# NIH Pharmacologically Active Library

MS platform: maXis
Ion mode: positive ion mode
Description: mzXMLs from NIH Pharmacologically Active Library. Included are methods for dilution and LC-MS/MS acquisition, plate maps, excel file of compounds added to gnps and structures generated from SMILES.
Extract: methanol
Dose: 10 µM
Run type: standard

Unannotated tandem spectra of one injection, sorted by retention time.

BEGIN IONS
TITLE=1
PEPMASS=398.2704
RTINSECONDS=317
340.224 100
165.026 71
311.167 71
189.165 52
228.119 51
191.097 50
253.148 49
109.072 48
140.047 47
327.212 47
97.064 45
187.117 45
187.183 44
241.126 44
191.146 42
246.143 42
259.141 42
317.249 42
336.735 42
217.115 42
336.213 42
230.129 41
359.246 41
177.121 40
172.038 39
189.086 39
310.209 39
373.210 39
END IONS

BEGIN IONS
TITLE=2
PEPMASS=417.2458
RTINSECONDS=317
339.231 100
119.089 79
321.203 47
340.232 47
175.009 46
195.010 46
118.071 45
129.050 45
101.976 42
305.206 42
115.052 41
135.079 40
78.062 39
103.054 39
103.086 39
355.243 39
400.724 39
103.005 37
119.118 36
150.089 35
252.925 35
290.974 35
302.161 35
382.015 34
101.003 33
398.166 33
107.083 32
214.044 31
END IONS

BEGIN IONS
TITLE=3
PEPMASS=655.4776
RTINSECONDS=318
339.231 100
357.240 27
340.233 23
358.242 7
341.235 3
END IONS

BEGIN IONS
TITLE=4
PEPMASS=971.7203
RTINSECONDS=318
339.227 100
357.241 19
340.231 18
340.265 9
358.240 7
225.742 7
332.218 6
477.032 6
356.216 6
358.138 6
267.763 6
253.917 6
532.636 5
606.026 5
206.969 5
497.242 5
322.199 5
515.058 5
268.261 5
293.175 5
245.198 5
341.239 5
564.145 5
585.237 5
250.075 4
353.225 4
360.991 4
521.329 4
END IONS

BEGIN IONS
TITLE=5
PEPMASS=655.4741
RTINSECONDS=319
339.229 100
340.235 17
341.241 13
357.236 13
295.202 10
336.198 9
569.598 8
338.117 8
334.358 7
400.142 7
200.140 7
343.234 7
337.089 6
342.180 6
310.886 6
328.882 6
239.069 6
282.217 6
327.223 6
336.279 6
476.367 6
572.981 6
261.173 6
323.225 6
417.859 6
488.111 5
338.307 5
501.797 5
END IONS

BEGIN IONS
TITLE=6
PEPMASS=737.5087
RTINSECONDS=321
737.502 100
117.102 5
448.874 5
435.030 5
544.803 5
235.119 5
540.894 5
430.814 4
447.282 4
565.042 4
651.106 4
735.869 4
515.771 4
727.267 4
467.030 4
706.368 4
443.829 4
446.836 4
616.976 4
363.115 3
565.123 3
161.967 3
419.174 3
487.341 3
691.368 3
727.138 3
389.253 3
503.095 3
END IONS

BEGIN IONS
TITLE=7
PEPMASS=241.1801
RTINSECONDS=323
171.104 100
160.999 44
51.059 43
132.939 39
211.107 34
120.901 32
107.968 31
226.166 30
119.085 29
151.031 29
186.098 29
170.094 29
179.079 26
209.111 25
113.029 24
234.083 18
130.104 14
END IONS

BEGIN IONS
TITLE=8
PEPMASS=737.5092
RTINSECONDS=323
325.242 100
461.190 100
156.946 98
322.888 89
452.970 89
301.168 83
382.189 83
382.096 79
576.153 79
505.875 75
677.140 72
437.199 70
442.149 70
553.647 70
540.802 66
656.220 66
713.227 66
409.887 64
615.676 64
701.621 64
729.598 64
540.265 62
567.131 62
637.185 62
517.857 60
597.754 60
597.807 60
332.914 58
END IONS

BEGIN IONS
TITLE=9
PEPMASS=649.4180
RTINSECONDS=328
649.418 100
603.400 35
254.917 32
233.915 28
361.014 28
422.805 28
370.289 26
421.223 26
604.414 25
184.102 24
299.186 24
303.148 23
431.174 23
605.404 22
258.904 21
258.975 19
343.931 19
454.679 19
355.000 18
415.982 18
451.709 18
182.843 18
133.985 17
139.075 17
434.802 17
226.943 17
379.126 17
426.879 17
END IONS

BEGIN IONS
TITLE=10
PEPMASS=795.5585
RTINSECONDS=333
129.990 100
323.050 88
230.966 78
464.844 78
433.881 76
709.567 76
319.002 74
333.954 74
793.551 74
676.068 69
409.891 67
508.803 66
406.931 62
366.937 59
226.954 57
377.836 57
773.771 57
369.148 55
465.239 53
686.411 53
261.006 52
408.297 50
624.812 50
686.020 50
465.168 48
522.975 48
312.868 47
560.256 43
END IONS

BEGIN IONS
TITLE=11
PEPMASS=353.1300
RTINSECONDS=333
158.978 100
189.077 90
203.094 90
119.070 78
121.053 67
160.974 66
175.092 64
132.078 59
176.069 47
118.063 41
161.060 41
136.075 39
144.081 39
169.082 38
130.065 37
106.068 35
174.087 33
159.980 33
131.076 32
206.111 31
120.082 30
205.110 30
187.060 29
256.001 29
250.112 28
160.080 28
219.061 27
338.161 27
END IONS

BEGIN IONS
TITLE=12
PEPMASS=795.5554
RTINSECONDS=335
792.743 100
368.888 93
391.234 93
310.928 89
317.160 80
414.283 76
306.898 74
405.920 74
455.838 74
613.210 72
138.906 69
408.221 67
597.730 67
470.819 63
407.228 61
785.441 61
293.850 59
317.061 59
479.124 59
676.007 59
409.214 56
767.528 56
374.286 50
437.216 50
451.256 50
417.152 48
420.884 48
519.186 48
END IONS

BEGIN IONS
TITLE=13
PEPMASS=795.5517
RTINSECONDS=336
795.541 100
511.145 22
410.202 22
225.924 22
692.191 22
459.171 21
212.054 20
494.132 19
240.919 19
422.396 19
710.363 19
510.974 17
544.520 17
219.052 17
413.878 17
790.447 17
180.887 16
286.881 16
645.037 16
715.145 16
642.714 16
531.787 15
172.033 15
329.250 15
461.268 14
478.098 14
228.902 14
470.759 14
END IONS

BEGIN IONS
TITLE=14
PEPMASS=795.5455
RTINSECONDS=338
795.540 100
373.097 21
369.056 19
175.918 18
218.937 17
415.155 16
301.141 16
768.825 16
560.930 15
158.967 15
290.048 15
397.174 15
437.167 14
633.769 14
582.294 14
134.996 13
438.208 13
523.216 13
643.567 13
156.941 12
177.040 12
396.076 12
751.812 12
753.123 12
539.327 12
672.400 12
297.045 11
724.281 11
END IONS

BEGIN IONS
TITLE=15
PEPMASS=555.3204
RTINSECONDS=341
289.153 100
233.092 55
291.185 26
553.343 24
119.135 23
178.996 22
388.986 20
290.161 19
487.408 16
259.224 16
161.057 15
289.987 15
136.041 15
440.005 15
424.173 14
181.173 14
267.125 14
439.024 14
202.099 13
277.102 13
287.127 13
331.196 13
233.155 13
447.139 13
312.291 12
334.252 12
307.179 11
350.246 11
END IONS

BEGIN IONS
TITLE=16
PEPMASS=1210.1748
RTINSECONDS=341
289.152 100
307.162 34
262.329 21
429.081 18
246.025 17
943.948 17
177.037 16
290.157 16
711.111 16
395.181 16
403.178 16
233.082 15
295.141 15
1079.838 15
958.163 15
294.984 14
613.811 14
926.589 14
1041.441 14
328.752 13
520.107 13
287.201 13
245.098 13
291.174 13
1073.660 13
766.756 12
992.240 12
363.715 12
END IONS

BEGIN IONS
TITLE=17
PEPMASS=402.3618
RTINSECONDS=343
283.264 100
284.268 24
218.110 15
150.091 15
95.050 15
197.981 14
101.065 13
234.777 13
144.998 13
177.093 13
209.163 13
210.142 13
276.999 12
149.064 12
171.115 12
107.048 11
150.067 11
249.078 11
342.110 11
402.363 11
243.040 11
100.027 11
258.011 11
102.090 11
193.124 11
203.102 11
309.081 11
122.035 10
END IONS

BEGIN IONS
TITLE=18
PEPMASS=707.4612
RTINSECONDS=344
661.444 100
544.469 78
583.288 67
459.734 64
399.147 63
317.163 62
135.007 60
585.506 58
505.817 56
489.043 53
501.895 53
136.087 52
475.985 52
153.056 49
423.878 49
663.434 49
662.399 48
191.044 47
480.834 47
594.920 47
604.405 45
445.272 42
662.447 42
256.202 40
661.403 40
492.805 38
610.217 38
342.224 37
END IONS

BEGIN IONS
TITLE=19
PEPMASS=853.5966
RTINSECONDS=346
304.942 100
807.979 96
635.348 91
295.141 89
175.133 86
293.134 86
708.476 84
701.653 82
722.033 82
322.928 80
685.405 77
526.818 75
552.322 75
226.939 70
685.473 70
842.672 64
523.935 62
686.432 61
728.620 61
314.924 59
633.839 59
809.048 59
518.025 57
433.185 54
503.198 54
147.020 52
451.958 52
343.138 50
END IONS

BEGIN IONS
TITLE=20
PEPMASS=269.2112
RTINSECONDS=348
98.988 100
238.159 53
164.993 46
134.065 40
158.183 38
183.085 37
105.071 34
208.984 31
193.160 24
171.097 16
END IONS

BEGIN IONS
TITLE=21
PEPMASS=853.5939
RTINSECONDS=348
853.587 100
808.015 26
250.084 24
120.006 21
686.056 21
784.559 21
508.996 21
758.846 21
294.929 19
809.909 19
328.950 18
580.235 18
614.506 18
402.822 18
407.194 18
738.717 18
226.948 17
590.966 17
156.951 17
844.111 17
224.085 17
592.103 17
407.163 16
543.977 16
478.228 15
675.903 15
408.188 14
685.457 14
END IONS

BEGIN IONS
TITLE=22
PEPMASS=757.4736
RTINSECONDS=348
757.466 100
368.402 20
520.016 20
215.087 18
407.165 17
127.038 17
420.985 17
375.195 16
243.127 14
132.052 14
274.932 14
376.175 14
647.328 14
216.093 14
394.809 14
518.936 14
320.190 13
328.939 13
540.760 13
553.403 13
632.166 13
411.161 13
471.678 12
249.181 12
325.217 12
372.152 12
244.930 12
282.943 12
END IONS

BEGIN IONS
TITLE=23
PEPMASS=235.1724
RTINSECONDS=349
179.107 100
235.169 58
163.075 24
180.114 22
177.090 16
219.138 12
130.088 12
105.070 10
180.967 10
135.087 10
136.115 9
123.064 9
107.083 9
163.855 9
169.130 9
123.041 8
106.080 8
132.095 8
136.933 8
177.119 8
103.056 8
182.972 8
119.977 7
137.101 7
180.223 7
107.053 7
117.074 7
216.916 7
END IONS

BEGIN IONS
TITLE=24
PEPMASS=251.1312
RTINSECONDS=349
105.069 100
193.113 61
209.116 58
133.060 57
129.166 50
147.117 49
133.989 47
134.065 47
225.135 42
137.058 41
220.102 41
133.079 40
165.052 34
211.122 31
102.902 29
161.878 6
END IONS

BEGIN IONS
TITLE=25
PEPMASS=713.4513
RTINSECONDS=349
713.443 100
199.089 13
396.385 10
354.014 10
458.532 10
607.530 10
452.491 10
269.204 8
345.180 8
566.719 8
573.276 8
623.817 8
522.255 8
216.983 8
208.021 7
287.135 7
465.153 7
453.406 7
557.071 7
215.096 7
349.163 7
389.158 7
155.067 7
264.930 7
325.950 7
487.073 7
389.795 6
449.963 6
END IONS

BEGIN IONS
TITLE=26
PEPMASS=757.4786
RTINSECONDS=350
359.140 100
269.923 85
407.135 85
490.852 81
446.075 80
504.936 78
483.837 76
250.897 74
755.308 74
371.181 72
439.024 72
363.130 69
240.922 67
331.166 65
451.814 61
465.151 61
427.825 59
512.824 59
341.062 56
370.074 54
308.116 52
282.940 50
447.981 50
372.839 48
230.975 46
407.180 46
626.101 44
207.161 43
END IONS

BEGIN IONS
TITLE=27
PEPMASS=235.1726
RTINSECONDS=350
179.107 100
235.170 27
124.051 21
135.042 18
118.080 16
132.916 16
147.081 15
164.082 15
178.949 15
163.074 13
91.075 13
115.052 13
146.071 13
148.115 12
209.111 12
123.044 12
215.108 12
104.060 12
105.073 12
135.079 12
180.106 12
107.053 12
159.118 12
189.091 12
160.091 11
98.987 11
122.062 11
149.132 11
END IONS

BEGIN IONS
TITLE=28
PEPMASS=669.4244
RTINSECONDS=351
66.959 100
244.130 75
487.584 73
557.334 73
438.970 70
391.207 69
335.903 68
315.175 65
271.161 63
204.998 61
303.141 61
416.815 61
419.232 59
474.913 58
606.751 58
221.154 56
458.506 56
261.086 55
315.210 55
598.071 55
214.111 53
232.967 53
361.116 53
530.250 53
349.144 52
464.243 52
654.366 52
386.102 51
END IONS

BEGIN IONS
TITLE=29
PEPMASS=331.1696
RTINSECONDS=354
127.017 100
219.040 90
121.065 49
187.016 41
115.056 39
149.096 36
286.163 34
109.065 32
240.264 31
94.045 30
173.040 30
220.043 30
91.056 29
105.064 28
159.063 27
162.011 27
187.891 27
311.202 27
241.273 26
131.974 25
213.136 24
280.168 23
90.078 22
123.082 22
121.103 22
189.031 21
275.150 20
221.048 20
END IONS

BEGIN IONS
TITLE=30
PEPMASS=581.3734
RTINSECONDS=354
93.923 100
200.115 79
184.118 76
331.210 76
549.333 76
53.046 74
170.993 74
280.175 74
429.823 71
567.287 69
357.172 68
464.741 65
163.025 61
323.225 61
150.970 60
243.118 60
565.402 60
579.305 60
316.795 56
314.168 55
376.777 55
457.084 53
471.156 53
489.109 53
246.912 52
247.190 52
293.161 52
412.074 52
END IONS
